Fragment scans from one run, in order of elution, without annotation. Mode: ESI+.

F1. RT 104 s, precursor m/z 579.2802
219.0798:100 272.1599:98 201.1224:73 173.1276:68 138.0548:52 308.1282:39 337.1049:38 419.1938:35 290.1168:28 366.1366:25 202.0516:24 379.1613:22 315.1654:20 191.0839:20 244.1299:20 515.2839:18 490.2290:16 338.1073:15 202.1254:15 579.2827:15 426.2370:13 220.0815:13 273.1675:13 365.1349:12 155.0801:11 254.1500:10 360.1580:9 127.0841:9 309.1290:9 174.1330:8 472.2216:7 420.2019:7 267.1567:7 462.2407:7 272.1061:7 355.1686:7

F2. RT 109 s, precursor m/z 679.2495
365.1359:100 337.1038:52 366.1369:24 338.1094:12 339.1150:2 243.0975:2 367.1411:2 366.0837:2

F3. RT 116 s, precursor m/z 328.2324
149.0595:100 105.0333:39 134.0596:10 119.0595:9 312.1354:8 252.1116:7 162.0530:6 215.0237:6 298.1205:5

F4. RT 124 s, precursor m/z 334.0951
149.0591:100 105.0330:28 150.0625:10 215.0223:3 167.0685:3 197.0098:3 106.0358:2

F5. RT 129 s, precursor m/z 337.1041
337.1037:100 244.1666:15 240.1704:14 86.0970:11 105.0328:11 268.1602:10 129.0988:7 70.0675:6 143.1207:6 215.0196:6 130.0864:6 201.1224:5 155.0786:5 178.9991:5 149.0582:5 217.0350:5 241.1759:4 335.1790:4 269.1649:4 127.0852:4

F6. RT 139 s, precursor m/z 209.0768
105.0336:100 149.0576:28 95.0492:15 99.0464:5

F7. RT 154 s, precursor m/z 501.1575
501.1581:100 283.1533:18 301.0741:13 279.0919:8 499.3786:6 457.1384:6 215.0240:5 238.0749:5 253.1185:5 130.0883:5 225.1057:5 341.2120:5 251.1229:4 86.0975:4 289.0611:4 229.0688:4 371.0739:4

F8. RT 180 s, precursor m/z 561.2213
387.1316:100 249.0633:68 231.0531:38 296.1232:23 279.0966:19 388.1346:18 86.0969:16 262.0702:15 213.0431:10 237.0851:9 157.0968:7 171.1121:7 228.1331:7 182.0800:7 143.1169:7 270.1799:6 285.1544:6 136.0750:6 250.0672:6 286.1384:5 384.2224:5 385.2058:5 216.0639:5 405.1414:5 250.1173:5 232.0559:4 389.1374:4 339.2024:4 275.1388:3 278.1133:3 520.2774:3 201.1214:3 251.1021:3 272.1610:2 261.0861:2 165.0535:2

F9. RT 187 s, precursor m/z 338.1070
338.1065:100 232.0707:31 233.0690:31 159.0652:28 105.0341:27 215.0575:25 175.1159:22 116.0686:20 205.0822:19 167.0763:19 120.0797:19 285.0658:19 197.0428:18

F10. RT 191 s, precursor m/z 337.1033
337.1027:100 169.0970:36 120.0803:29 232.0691:20 86.0972:18 142.1210:17 141.1008:16 147.1131:14 233.0684:12 143.1253:12 181.0493:11 129.0996:11 105.0350:10 130.0853:10 70.0665:9 321.1636:7 95.0499:6 215.0211:6 268.1622:6 335.1440:6 170.1039:6 84.0819:6 110.0686:6 171.1108:5 160.0828:5 126.0563:5 217.1242:5 199.1042:5 144.0983:5

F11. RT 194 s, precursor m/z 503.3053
133.0854:100 89.0604:88 177.1112:21 173.1265:13 185.1630:13 201.1214:11 86.0973:11 158.1191:11 265.1423:10 213.1566:9 282.1769:7 247.1110:6 261.1112:6 265.1028:6 269.1605:5 175.1164:5 229.1497:5 500.1932:5 221.1335:5 263.1322:5 110.0718:5 120.0790:5 84.0457:5 87.0449:5 155.1162:5 90.0650:4 249.1060:4 159.0898:4 181.0410:4 183.1109:4 251.1225:4 209.1257:4 247.0943:4 136.0760:4 283.1465:4 300.1905:4

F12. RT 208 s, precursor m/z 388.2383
120.0800:100 129.1015:56 166.0853:38 169.0960:35 230.1490:31 343.2325:25 141.1014:24 270.1807:15 84.0816:15 325.1862:14 72.0822:11 121.0828:10 325.2221:10 268.1648:9 211.1426:9 254.1481:7 282.1805:7 70.0668:7 183.1488:6 212.1394:6 149.0598:5 228.1334:5 256.1631:5 131.0485:5 239.1374:5 224.1734:5 344.2350:5 103.0543:4 170.0993:4 308.1952:4 369.2480:4 155.1172:4 143.1173:4 130.1041:4 367.2338:3 197.1633:3

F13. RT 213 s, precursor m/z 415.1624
263.0786:100 245.0683:89 227.0582:30 264.0822:9 415.1630:8 246.0717:7 209.0466:7 281.0903:6 189.0416:4 221.1262:4 211.1030:3 173.0573:3 228.0618:3 217.0844:2 265.0816:2 205.0860:2 167.0683:2

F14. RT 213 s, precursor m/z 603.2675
415.1627:100 263.0784:76 245.0679:32 416.1654:21 227.0578:8 264.0815:7 433.1727:5 281.0893:5 417.1670:3 246.0720:3

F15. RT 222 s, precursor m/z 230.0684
105.0336:100 215.0213:84 197.0107:63 149.0585:55 178.9999:38 160.9897:16 95.0489:12 106.0365:8 77.0394:7 163.0264:7 150.0621:6 216.0251:5 198.0136:4 181.0360:3 119.0002:3 117.0010:3 100.9904:3 145.0169:3 137.0112:2

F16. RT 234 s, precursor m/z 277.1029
277.1032:100 232.1659:10 211.0711:9 149.0951:5 145.0992:5 123.0822:5 237.0885:5 215.0218:5 129.0708:4 105.0321:4 149.0606:4 143.0835:4 120.0811:4 225.0861:4 93.0708:4 105.0700:4 119.0721:4 131.0854:3 171.1127:3 214.1581:3 130.0721:3 261.1203:3 217.0792:3

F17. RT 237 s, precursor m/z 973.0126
263.1370:100 235.1417:64 245.1841:57 973.0134:54 850.9250:45 850.4239:45 86.0969:39 362.2047:32 136.0744:27 620.2891:27 733.3732:25 729.3604:24 907.4681:23 851.4248:22 906.9642:21 243.1323:20 729.8629:19 358.1581:17 264.1402:17 491.2476:15 785.9032:15 215.1365:14 641.2738:14 229.1160:13 374.2265:13 861.4684:13 907.9667:12 885.4520:12 399.1494:11 734.3729:11 786.4053:11 634.3062:10 132.1007:10 967.4659:10 471.2414:9 236.1456:9

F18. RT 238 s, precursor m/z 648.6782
337.1031:100 443.1930:17 86.0958:14 338.1057:12 235.1420:11 263.1365:10 335.1799:10 277.0944:10 259.0863:8 136.0741:8 444.1941:7 451.1617:6 132.0996:5 245.1825:5 149.0581:5 337.1956:4 358.1540:4 201.1201:3 137.0576:3 351.2057:3 102.0523:3 399.1477:3 365.1319:3 491.2538:3 351.1762:2 121.0261:2 278.1006:2 236.1455:2 333.1625:2 367.2040:2 72.0822:2 227.0983:2 337.1575:2 335.1422:2 339.1119:2 305.1341:2

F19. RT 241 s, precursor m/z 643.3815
229.0981:100 459.2614:58 328.1662:47 201.1030:46 640.3303:39 397.1694:29 268.1272:29 240.1324:25 231.1690:21 151.0376:20 641.3367:19 86.0974:18 282.1803:17 149.0576:16 153.0996:15 363.1631:15 460.2644:15 207.1119:13 417.1529:12 337.1000:12 157.1309:11 167.0702:11 202.1068:11 413.2141:11 329.1736:10 385.1283:9 399.2060:9 233.0765:9 101.0723:9 245.1850:9 185.1245:8 335.1779:8 331.1470:8 230.1016:8 102.0553:8 231.1133:8

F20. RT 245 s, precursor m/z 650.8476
337.1019:100 230.1117:38 338.1054:20 201.1218:14 337.2201:12 300.1899:10 365.2149:8 173.1269:8 213.0851:7 335.1815:6 217.1317:4 183.1479:4 155.0818:4 70.0671:4 245.1253:3 231.1144:3 136.0751:3 594.3222:3 339.1096:3 252.1328:3 338.2230:2 239.1726:2

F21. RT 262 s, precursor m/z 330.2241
149.0578:100 209.1144:29 105.0334:23 125.0594:11 149.0949:7 191.1058:7 181.1214:7 163.1106:6 121.1021:5 155.1061:5 150.0627:5 210.1169:4 145.1002:4 131.0833:4 109.1017:3 127.1143:3 107.0845:3 295.1885:3 169.0718:3 95.0493:3 277.1793:3 121.0646:3 123.0789:3 95.0842:3 173.0923:3 125.0970:2 93.0696:2 111.0784:2 135.1164:2 81.0704:2 162.0976:2 247.0861:2

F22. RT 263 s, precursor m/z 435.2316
435.2316:100 433.2136:30 433.2529:18 149.0578:7 105.0328:7 377.2283:7 419.2726:5 419.2343:5 235.0898:4 263.1255:4 420.2797:4 125.0942:4 153.0861:4 279.1536:4 213.1090:4 107.0855:4 151.0692:4 319.0992:4 233.0700:3 145.0988:3 432.2012:3 319.1519:3 125.0591:3 167.0679:3 219.0944:3 181.0462:3 417.2108:3 123.0781:3 349.1606:3 141.0896:3 265.1432:3 178.9997:3

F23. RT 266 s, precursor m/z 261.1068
261.1072:100 215.0209:21 197.0106:15 216.0255:11 178.9999:10 105.0311:8 160.9877:6 145.1023:5 133.0983:4 217.0246:4 198.0107:4 149.0926:4 151.0266:4 201.0033:4

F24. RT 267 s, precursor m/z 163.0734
105.0338:100 95.0489:25 77.0388:16 106.0382:9 163.0712:2

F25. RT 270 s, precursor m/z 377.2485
258.0988:100 105.0325:26 215.0191:20 313.0927:16 149.0573:15 217.1415:14 197.0097:13 295.0817:13 259.1040:8 125.0948:8 97.1003:7 107.0837:6 375.1700:6 375.2229:6 314.0934:5 163.0746:5 178.9993:4 359.2359:4 119.0841:4 209.0674:3 133.0143:3 237.0435:3 161.0949:3 149.0120:3 160.9920:3 149.0947:3 83.0851:3 135.0437:2 267.1064:2 153.0851:2 135.0784:2 143.1028:2 95.0856:2 165.0881:2 191.0607:2

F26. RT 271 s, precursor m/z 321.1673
215.0196:100 197.0099:69 178.9986:30 160.9882:19 321.1652:15 105.0310:12 211.0256:12 233.0314:10 193.0119:9 121.0980:8 313.0905:8 229.0358:8 123.0782:7 319.1877:7 149.0937:6 295.0826:6 161.0936:6 95.0506:5 219.0512:5 95.0866:5 304.2231:5 133.0990:5 203.1020:5 107.0505:5 303.1534:5 159.0810:5 149.0184:5 216.0219:4 133.0648:4 135.0777:4 177.0926:4

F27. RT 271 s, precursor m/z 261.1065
261.1066:100 215.0195:30 197.0090:19 216.0235:15 105.0330:14 178.9992:9 198.0135:7 160.9886:5 180.0030:4 211.0260:3 233.0302:3 201.0055:3 151.0256:3 219.0129:3 95.0477:2 191.0571:2 175.0021:2 193.0176:2 199.0159:2 133.0133:2 217.0256:2 109.0998:2 182.9948:2 161.9912:2 180.9995:2 149.0593:2 220.0159:1 106.0370:1 56.9684:1 112.9911:1 115.0053:1 164.9833:1 201.0444:1 77.0396:1 147.1149:1 148.9851:1

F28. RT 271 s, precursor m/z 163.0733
105.0341:100 95.0487:28 77.0390:18 106.0370:8 96.0523:2

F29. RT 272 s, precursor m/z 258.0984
105.0327:100 215.0198:85 197.0097:60 163.0731:39 178.9993:35 160.9891:14 106.0361:8 211.0257:6 216.0243:5 95.0485:5 164.0759:4 233.0295:4 198.0135:4 77.0389:4 193.0149:4 209.0665:4 191.0567:3 229.0357:3 151.0266:3 133.0148:3 115.0043:3 130.9994:3 149.0096:3 112.9897:2 180.0019:2

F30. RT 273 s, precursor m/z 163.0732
105.0343:100 95.0486:29 77.0392:23 106.0373:8

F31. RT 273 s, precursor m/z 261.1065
261.1068:100 215.0193:38 216.0224:19 197.0094:18 105.0323:18 178.9994:16 198.0120:10 160.9888:7 180.0034:7 106.0354:5 219.0147:5 233.0312:4 201.0031:4 229.0353:3 217.0226:3 182.9935:3 95.0505:2 116.9995:2 131.0017:2 151.0262:2 161.9885:2 209.0673:2 112.9891:2 183.0305:2 211.0258:2 164.9798:1 149.0092:1 133.0130:1 190.0441:1 199.0096:1 107.0840:1 132.0054:1 181.0024:1 166.9886:1 230.0359:1

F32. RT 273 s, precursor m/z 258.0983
105.0327:100 215.0197:93 197.0093:59 178.9989:37 163.0732:33 160.9889:16 106.0358:8 211.0247:7 233.0304:7 216.0226:5 95.0484:5 193.0157:5 229.0343:4 164.0776:4 198.0114:4 133.0158:4 191.0557:4 112.9902:3 77.0392:3 115.0055:3 209.0667:3 151.0249:2 130.9999:2

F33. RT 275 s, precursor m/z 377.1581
258.0983:100 215.0203:56 197.0094:37 105.0327:32 295.0818:30 313.0923:29 178.9989:23 197.0793:15 209.0655:12 191.0567:11 160.9889:11 206.0854:6 233.0300:5 296.0848:5 259.1002:5 255.0509:4 149.0575:4 163.0726:4 277.0740:4 375.1771:4 173.0456:4 216.0220:3 157.0489:3 198.0143:3 314.0974:3 237.0425:3 166.0536:3 125.0548:3 177.0659:3 319.0462:2 106.0352:2 151.0260:2

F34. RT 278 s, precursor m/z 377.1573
258.0981:100 215.0195:65 295.0815:53 197.0093:43 313.0919:30 105.0323:29 178.9991:24 197.0804:23 206.0855:13 277.0710:12 191.0563:11 209.0658:11 160.9892:10 145.0682:10 296.0853:8 259.1011:6 216.0226:5 255.0506:5 154.0734:5 233.0292:4 314.0946:4 173.0463:4 163.0723:4 198.0119:3 319.0462:3 189.0412:3 237.0408:3 136.0624:2 207.0513:2 289.1286:2 157.0503:2 166.0553:2 278.0745:2

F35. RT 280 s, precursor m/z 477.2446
163.0729:100 239.1243:36 105.0321:25 164.0765:12 117.0888:10 261.1046:9 475.2678:5 475.3213:5 240.1259:4 125.0931:4 133.0977:4 245.1376:3 151.1066:2 475.2321:2 477.2404:2 267.1557:2 387.2012:2 213.1068:2 227.1230:2 262.1082:2

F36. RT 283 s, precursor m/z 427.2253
427.2267:100 425.2449:27 425.2149:19 125.0942:16 109.1019:10 105.0352:10 107.0858:10 123.0793:10 247.0836:7 425.1793:7 215.0181:7 147.1146:6 127.1089:6 151.1093:6 357.2195:6 125.0605:6 197.0086:6 165.0867:5 313.0959:5 219.0990:5 225.0992:5 135.0811:5 310.1107:5 211.0928:5 261.1239:5 387.2031:5 163.0744:5 197.1212:5 424.2370:5 119.0815:5 85.0675:5 139.1073:4 352.1530:4

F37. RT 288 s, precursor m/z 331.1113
149.0578:100 105.0322:25 331.1104:19 150.0623:8 215.0217:6 109.0991:6 177.0869:6 95.0841:5 93.0691:4 81.0680:3 139.0726:3 245.0657:3 135.1141:3 197.0066:3 133.1002:3 107.0832:3 179.0001:2 171.1007:2 137.0930:2 293.2065:2

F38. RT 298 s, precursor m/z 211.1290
105.0325:100 149.0577:53 95.0484:12 106.0369:7 77.0384:6 150.0622:6 93.0689:3 105.0690:3 133.0979:2 81.0705:2

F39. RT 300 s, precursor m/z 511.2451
511.2459:100 509.2853:15 261.1032:13 275.1193:9 285.0908:9 137.0944:8 107.0829:7 193.1209:6 165.1259:6 121.0989:6 508.2770:5 155.1015:5 127.1109:5 137.0558:5 215.0189:5 267.1530:5 145.0990:5 143.1002:5 125.0921:4 147.1149:4 151.1113:4 205.1230:4 435.1916:4 139.0700:4 211.1380:4 367.1759:4 387.2017:4 233.0748:4 105.0304:4 133.0799:4 89.0590:4 207.1310:4 286.0951:4 246.1072:4 131.0821:4 245.1387:4

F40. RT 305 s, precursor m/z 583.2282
583.2295:100 523.2081:72 463.1878:39 201.1237:24 403.1693:21 143.0832:20 524.2144:19 343.1487:12 581.3528:12 464.1948:9 580.3431:9 157.0975:7 267.1510:7 95.0483:6 283.1264:6 261.1451:6 159.1122:5 202.1278:5 117.0681:4 337.1006:4 129.0679:4 131.0837:4 404.1707:3 465.1955:3 321.1667:3 144.0863:3 183.1122:3 223.1059:3 137.0952:3 349.1987:2 219.1325:2 79.0541:2 121.0599:2 347.1788:2 261.1026:2 387.1997:2

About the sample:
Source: Homo sapiens
Mass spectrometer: maXis
Preparation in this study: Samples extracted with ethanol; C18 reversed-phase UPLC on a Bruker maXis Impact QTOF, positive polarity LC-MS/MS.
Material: oral cavity swab
Method: C18 RP-UPLC maXis Impact positive mode
Clinical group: healthy late preterm infant
